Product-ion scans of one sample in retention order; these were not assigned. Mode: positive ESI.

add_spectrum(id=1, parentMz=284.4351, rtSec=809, mz_array=np.array([267.148,266.238,265.176,248.309,247.205,228.180,200.150,191.091,186.160,177.171,163.102,135.129,120.998,116.158]), intensity_array=np.array([8,15,100,22,82,8,20,8,14,7,12,14,8,17]))

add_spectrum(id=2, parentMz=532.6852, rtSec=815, mz_array=np.array([516.477,515.459,514.490,324.282,297.312,296.333]), intensity_array=np.array([7,38,100,4,4,21]))

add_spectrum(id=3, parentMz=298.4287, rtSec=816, mz_array=np.array([279.215,271.178,270.213,268.277,262.178,215.959,214.168,173.078,163.116,147.085,144.140,135.161,130.038,102.081]), intensity_array=np.array([49,43,32,46,49,29,59,38,37,28,31,29,60,100]))

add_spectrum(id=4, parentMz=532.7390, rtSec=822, mz_array=np.array([516.460,515.500,514.487,513.477,496.455,411.269,297.324,296.333]), intensity_array=np.array([10,39,100,8,3,4,4,18]))

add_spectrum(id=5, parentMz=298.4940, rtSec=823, mz_array=np.array([281.162,280.132,279.182,265.175,263.090,261.160,239.116,187.241,186.085,177.146,156.178,145.105,123.084,119.991]), intensity_array=np.array([25,72,28,50,32,100,50,32,30,54,42,45,53,30]))

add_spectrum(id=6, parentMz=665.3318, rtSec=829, mz_array=np.array([663.308,595.302,551.299,550.240,506.345,505.331,491.273,478.278,477.307,410.063,409.157,336.163,249.079,227.085]), intensity_array=np.array([22,10,7,16,17,100,36,13,57,10,50,6,10,6]))

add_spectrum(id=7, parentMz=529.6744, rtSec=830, mz_array=np.array([513.386,512.404,511.281,510.278,492.262,485.419,484.561,483.327,421.117,313.115,310.300,283.082,264.273,161.095]), intensity_array=np.array([62,100,25,32,27,24,43,66,25,25,71,25,23,24]))

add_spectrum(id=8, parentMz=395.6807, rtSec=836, mz_array=np.array([378.297,377.280,376.319,337.272,325.213,312.183,311.194,307.212,293.192,271.169,270.116,269.214,253.170,251.113]), intensity_array=np.array([27,100,34,9,12,18,89,17,46,13,10,39,11,20]))

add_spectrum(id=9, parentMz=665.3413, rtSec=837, mz_array=np.array([663.356,608.363,607.287,551.306,550.257,549.220,505.291,491.383,477.284,409.147,380.306,337.129,336.126,283.293]), intensity_array=np.array([100,19,55,64,76,20,22,12,19,15,23,26,17,21]))

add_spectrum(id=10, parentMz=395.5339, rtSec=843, mz_array=np.array([378.309,377.271,376.304,326.380,325.160,311.187,307.234,297.116,293.147,283.154,269.148,253.186,251.091,241.136]), intensity_array=np.array([37,100,36,9,12,53,19,12,35,11,38,9,17,13]))

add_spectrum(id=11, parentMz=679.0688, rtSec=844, mz_array=np.array([677.331,565.292,564.295,563.203,550.233,507.294,506.302,505.317,492.343,491.273,464.272,423.206,337.175,336.107]), intensity_array=np.array([61,21,49,12,43,15,26,100,30,88,14,53,21,26]))

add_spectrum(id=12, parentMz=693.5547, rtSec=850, mz_array=np.array([507.321,506.305,505.313,438.161,437.175,249.035,227.051,211.039]), intensity_array=np.array([5,20,100,8,35,10,11,9]))

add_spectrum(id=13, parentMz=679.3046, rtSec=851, mz_array=np.array([677.361,610.380,609.316,565.224,564.292,550.265,505.337,491.289,464.299,423.179,351.182,350.217,337.165,336.142]), intensity_array=np.array([100,17,51,21,71,19,31,27,14,26,17,19,27,25]))

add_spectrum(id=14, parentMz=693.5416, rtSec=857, mz_array=np.array([691.374,578.297,564.282,519.315,506.322,505.299,503.407,438.184,437.178,350.175,309.284,249.023,227.096,211.061]), intensity_array=np.array([14,4,8,3,19,100,3,7,30,3,4,8,7,12]))

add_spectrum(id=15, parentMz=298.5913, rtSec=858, mz_array=np.array([281.074,280.122,279.185,279.028,270.272,262.217,261.303,252.803,252.053,239.022,233.085,168.990,132.959,119.146]), intensity_array=np.array([100,70,55,89,90,47,44,73,57,61,50,51,73,94]))

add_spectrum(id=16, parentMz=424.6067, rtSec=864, mz_array=np.array([408.275,407.360,406.341,396.355,360.335,350.318,296.292]), intensity_array=np.array([4,29,100,6,4,14,14]))

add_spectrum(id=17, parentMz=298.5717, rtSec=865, mz_array=np.array([282.303,280.084,279.178,271.272,270.302,256.109,255.204,245.179,240.209,225.958,186.147,143.991,135.054,133.111]), intensity_array=np.array([24,15,26,35,15,4,9,25,11,22,54,27,16,100]))

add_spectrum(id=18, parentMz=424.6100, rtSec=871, mz_array=np.array([407.331,406.370,405.413,396.328,388.345,380.181,379.342,365.342,364.346,360.281,351.312,350.335]), intensity_array=np.array([36,100,6,8,3,3,4,4,7,5,6,12]))

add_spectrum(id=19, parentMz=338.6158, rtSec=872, mz_array=np.array([321.299,304.266,303.272,296.279,254.158,240.210,237.201,233.141,226.202,212.257,205.202,177.155,149.082,135.138]), intensity_array=np.array([100,14,75,8,7,12,7,11,13,8,12,11,17,16]))

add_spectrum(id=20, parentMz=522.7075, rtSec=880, mz_array=np.array([506.293,505.360,504.329,503.251,479.367,461.272,380.307,299.367,298.359,297.278,296.304,295.117,271.246,270.284]), intensity_array=np.array([18,28,19,16,11,10,9,13,78,28,100,9,12,72]))

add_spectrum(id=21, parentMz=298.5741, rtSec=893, mz_array=np.array([279.200,270.168,268.334,256.303,252.929,239.085,226.085,175.178,126.053,113.053]), intensity_array=np.array([63,7,79,49,90,33,79,24,29,100]))

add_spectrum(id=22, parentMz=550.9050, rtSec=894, mz_array=np.array([535.426,535.249,534.600,533.285,532.285,531.421,505.380,465.213,343.102,299.335,298.342,297.308,296.348,295.086]), intensity_array=np.array([11,17,4,4,13,7,9,4,7,25,100,6,11,4]))

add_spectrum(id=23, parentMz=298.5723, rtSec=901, mz_array=np.array([281.084,279.083,267.208,253.053,241.991,216.866,199.990,136.849]), intensity_array=np.array([36,13,10,100,10,13,18,12]))

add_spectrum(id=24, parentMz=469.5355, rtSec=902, mz_array=np.array([467.391,452.293,451.474,451.254,450.386,449.353,424.406,409.392,380.306,324.340,296.296,283.149,199.075,191.207]), intensity_array=np.array([29,62,15,100,78,26,25,20,17,22,28,26,17,27]))

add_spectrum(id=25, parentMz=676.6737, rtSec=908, mz_array=np.array([565.301,564.270,563.267,550.189,549.272,463.198,449.191,354.173,351.119,350.135,337.113,336.114,232.091,218.083]), intensity_array=np.array([8,37,100,12,50,24,24,8,7,50,15,79,8,14]))

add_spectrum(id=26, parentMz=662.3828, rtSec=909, mz_array=np.array([607.341,551.293,550.268,549.216,543.333,495.248,450.229,449.236,354.150,338.146,337.142,336.153,218.088]), intensity_array=np.array([5,7,21,80,5,5,5,29,11,4,17,100,9]))

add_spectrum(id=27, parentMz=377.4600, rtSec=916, mz_array=np.array([307.234,297.245,294.124,293.159,283.198,279.215,253.171,252.136,251.109,249.127,195.069,183.089,171.102,157.079]), intensity_array=np.array([30,19,17,100,15,13,34,19,66,12,11,12,13,21]))

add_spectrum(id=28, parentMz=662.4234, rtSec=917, mz_array=np.array([551.249,550.211,549.229,543.377,489.322,467.285,450.230,449.208,354.174,337.143,336.141,218.081]), intensity_array=np.array([8,19,92,8,9,3,8,31,6,19,100,15]))

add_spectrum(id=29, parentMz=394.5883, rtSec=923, mz_array=np.array([324.214,323.226,322.267,282.163,135.058,134.097]), intensity_array=np.array([7,33,26,8,8,100]))

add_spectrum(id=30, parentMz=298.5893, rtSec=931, mz_array=np.array([282.306,279.993,262.959,255.178,226.147,186.210,116.053,111.147]), intensity_array=np.array([100,51,10,34,39,8,16,24]))

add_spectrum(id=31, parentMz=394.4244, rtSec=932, mz_array=np.array([377.340,335.221,323.226,322.288,309.214,291.155,270.097,269.142,268.132,267.115,265.221,253.102,211.130,134.126]), intensity_array=np.array([8,11,9,17,7,6,12,40,100,16,6,7,11,37]))

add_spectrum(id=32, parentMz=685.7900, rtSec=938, mz_array=np.array([683.488,671.241,669.258,641.138,640.243,616.470,615.381,601.869,527.179,515.501,429.220,427.147,331.084,214.093]), intensity_array=np.array([26,16,24,19,100,30,28,15,23,37,26,22,17,27]))

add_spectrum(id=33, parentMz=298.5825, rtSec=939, mz_array=np.array([296.022,275.276,275.085,271.178,269.209,268.304,251.147,235.209,225.241,191.053,186.022,158.084,153.147,147.960]), intensity_array=np.array([11,100,16,8,18,11,27,40,68,14,39,35,38,6]))

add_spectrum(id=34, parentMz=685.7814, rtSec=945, mz_array=np.array([683.305,669.318,668.242,649.376,641.263,640.283,617.449,616.476,615.402,611.289,598.315,429.255,371.262,196.134]), intensity_array=np.array([21,11,11,9,52,100,10,29,67,11,8,31,9,13]))

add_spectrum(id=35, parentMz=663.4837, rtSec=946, mz_array=np.array([608.257,607.283,552.286,551.278,550.428,550.200,549.262,496.221,495.185,450.208,449.241,354.173,337.228,336.146]), intensity_array=np.array([28,100,28,98,5,15,88,20,21,5,28,7,12,59]))

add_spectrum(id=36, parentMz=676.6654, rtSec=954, mz_array=np.array([564.224,563.234,549.272,548.407,547.358,463.208,449.234,354.117,351.149,350.136,337.119,336.131,232.134,218.098]), intensity_array=np.array([29,100,43,10,33,28,20,12,10,39,16,62,10,10]))

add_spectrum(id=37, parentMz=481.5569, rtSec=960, mz_array=np.array([465.315,356.170,355.191,326.190,325.201]), intensity_array=np.array([4,25,100,4,21]))

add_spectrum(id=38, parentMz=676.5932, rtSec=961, mz_array=np.array([656.486,564.215,563.271,550.234,549.218,463.256,449.213,352.117,351.134,350.185,337.154,336.135,232.099,218.119]), intensity_array=np.array([7,23,100,7,42,27,14,7,13,56,14,83,7,15]))

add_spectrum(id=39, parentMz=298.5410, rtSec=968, mz_array=np.array([279.241,268.282,254.239,253.116,251.112,237.207,221.115,218.116,198.959,185.991,171.084,162.022,139.084,125.084]), intensity_array=np.array([30,100,8,79,55,13,17,10,46,84,74,22,15,52]))

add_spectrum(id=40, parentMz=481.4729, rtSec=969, mz_array=np.array([465.320,464.400,462.365,449.357,448.339,437.309,436.327,435.328,405.351,404.353,356.197,355.195,325.188,283.138]), intensity_array=np.array([35,15,18,28,92,16,47,17,25,100,21,87,19,20]))

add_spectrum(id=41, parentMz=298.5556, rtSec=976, mz_array=np.array([280.266,252.834,252.160,250.960,198.907,186.116,180.021,172.178,126.126,100.024]), intensity_array=np.array([53,34,100,28,63,39,13,19,53,16]))

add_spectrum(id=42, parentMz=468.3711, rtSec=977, mz_array=np.array([451.297,450.290,449.234,424.376,421.312,408.385,376.322,369.295,368.339,364.360,350.392,324.322,283.121,239.093]), intensity_array=np.array([15,11,11,9,9,6,8,28,100,13,9,15,5,8]))

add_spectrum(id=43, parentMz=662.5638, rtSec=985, mz_array=np.array([607.273,551.258,550.229,549.244,543.341,495.265,489.207,450.252,449.208,354.134,337.106,336.139,236.098,218.052]), intensity_array=np.array([5,11,22,91,7,5,4,7,31,5,17,100,4,11]))

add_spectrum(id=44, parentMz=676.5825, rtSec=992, mz_array=np.array([656.442,564.237,563.256,550.222,549.235,463.237,449.210,354.152,351.100,350.184,337.183,336.127,232.094,218.080]), intensity_array=np.array([8,15,100,11,48,23,15,14,9,49,11,67,7,13]))

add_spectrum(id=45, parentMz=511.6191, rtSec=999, mz_array=np.array([495.320,493.362,465.307,445.457,444.329,443.337,426.313,425.305,297.345,296.329,283.122]), intensity_array=np.array([4,6,3,4,30,100,4,10,11,36,3]))

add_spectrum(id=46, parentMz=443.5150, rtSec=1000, mz_array=np.array([427.315,426.338,425.348,425.122,399.112,385.246,374.867,311.144,306.839,297.283,283.310,261.077,247.142,135.023]), intensity_array=np.array([29,28,100,35,49,84,30,53,31,34,29,45,42,28]))

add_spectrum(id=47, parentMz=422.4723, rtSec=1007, mz_array=np.array([378.231,377.276,351.314,350.283,338.273,337.204,336.263,323.218,322.221,321.061,296.236,195.123,148.104,134.095]), intensity_array=np.array([3,6,6,14,6,33,100,3,9,4,6,5,9,20]))

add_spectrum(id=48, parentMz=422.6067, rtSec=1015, mz_array=np.array([351.250,350.243,338.211,337.225,336.268,322.242,321.170,149.093,148.062,134.100]), intensity_array=np.array([7,10,5,29,100,8,4,3,8,7]))

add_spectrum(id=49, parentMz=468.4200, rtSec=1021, mz_array=np.array([451.302,438.358,422.400,421.317,410.325,382.379,381.331,380.362,366.361,364.324,354.297,338.338,308.343,239.091]), intensity_array=np.array([20,24,60,25,31,19,32,100,49,21,18,18,31,24]))

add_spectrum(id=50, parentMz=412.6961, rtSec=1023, mz_array=np.array([395.316,394.311,393.280,366.418,364.353,355.165,354.307,348.366,309.330,308.311,306.305,301.078,296.277,294.324]), intensity_array=np.array([20,29,13,24,18,14,13,16,25,100,14,26,17,15]))

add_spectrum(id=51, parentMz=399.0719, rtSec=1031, mz_array=np.array([382.279,380.365,379.116,375.191,341.218,311.331,299.086,297.222,296.316,287.081,217.116,199.054,147.041,129.053]), intensity_array=np.array([43,18,27,20,44,53,100,19,38,26,55,98,33,19]))

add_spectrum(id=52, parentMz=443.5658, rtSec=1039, mz_array=np.array([427.287,425.337,424.278,398.319,395.227,385.300,384.321,370.289,339.159,323.242,311.302,271.145,262.039,261.053]), intensity_array=np.array([41,32,31,26,27,84,32,38,26,49,35,33,29,100]))

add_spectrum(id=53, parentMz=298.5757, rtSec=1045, mz_array=np.array([282.084,281.178,280.013,278.709,268.209,245.178,215.991,196.803,185.990,183.053,140.959,139.897,139.084,115.019]), intensity_array=np.array([18,13,17,87,93,61,100,20,22,35,83,28,18,22]))

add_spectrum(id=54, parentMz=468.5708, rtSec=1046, mz_array=np.array([451.294,438.309,422.271,421.318,410.343,382.335,381.374,380.341,368.327,366.282,355.062,350.409,308.294,283.093]), intensity_array=np.array([22,8,8,11,8,11,28,100,17,8,8,7,7,10]))

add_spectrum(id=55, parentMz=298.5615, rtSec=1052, mz_array=np.array([280.130,271.241,270.741,253.147,248.303,242.085,240.210,189.051,127.053]), intensity_array=np.array([21,83,92,27,75,79,34,18,100]))

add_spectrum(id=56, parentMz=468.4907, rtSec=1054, mz_array=np.array([452.341,451.293,450.386,423.247,422.295,421.358,409.345,395.348,394.356,381.335,380.311,354.959,338.333,311.058]), intensity_array=np.array([32,100,22,22,38,24,28,62,85,36,89,28,19,26]))

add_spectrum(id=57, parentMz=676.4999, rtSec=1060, mz_array=np.array([564.198,563.279,550.194,549.216,464.277,463.224,449.227,368.175,354.131,351.148,350.188,337.167,336.136,218.072]), intensity_array=np.array([19,100,9,45,9,33,14,7,8,18,46,13,85,12]))

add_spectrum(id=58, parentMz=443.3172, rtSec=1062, mz_array=np.array([441.269,426.258,425.202,424.358,423.086,401.271,397.108,385.308,383.313,323.203,315.186,311.159,260.998,213.069]), intensity_array=np.array([59,54,98,76,40,37,66,36,100,42,97,36,77,38]))

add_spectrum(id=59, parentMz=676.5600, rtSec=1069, mz_array=np.array([656.389,565.212,564.231,563.251,549.258,464.217,463.208,449.291,368.169,351.168,350.131,337.132,336.141,218.118]), intensity_array=np.array([10,14,16,100,57,13,30,13,11,15,57,19,79,15]))

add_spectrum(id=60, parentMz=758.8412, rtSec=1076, mz_array=np.array([740.443,739.630,738.430,736.336,710.530,666.345,665.359,664.279,576.550,503.855,503.082,482.951,429.021,266.942]), intensity_array=np.array([29,37,49,16,36,18,57,100,16,17,33,26,49,15]))

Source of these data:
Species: Fungi
MS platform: amaZon X
Preparation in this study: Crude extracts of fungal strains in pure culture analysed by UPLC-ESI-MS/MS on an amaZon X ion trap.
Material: crude extract of pure fungal culture
Setting: root endosphere isolate
Method: UPLC-ESI-MS/MS, amaZon X
Dataset: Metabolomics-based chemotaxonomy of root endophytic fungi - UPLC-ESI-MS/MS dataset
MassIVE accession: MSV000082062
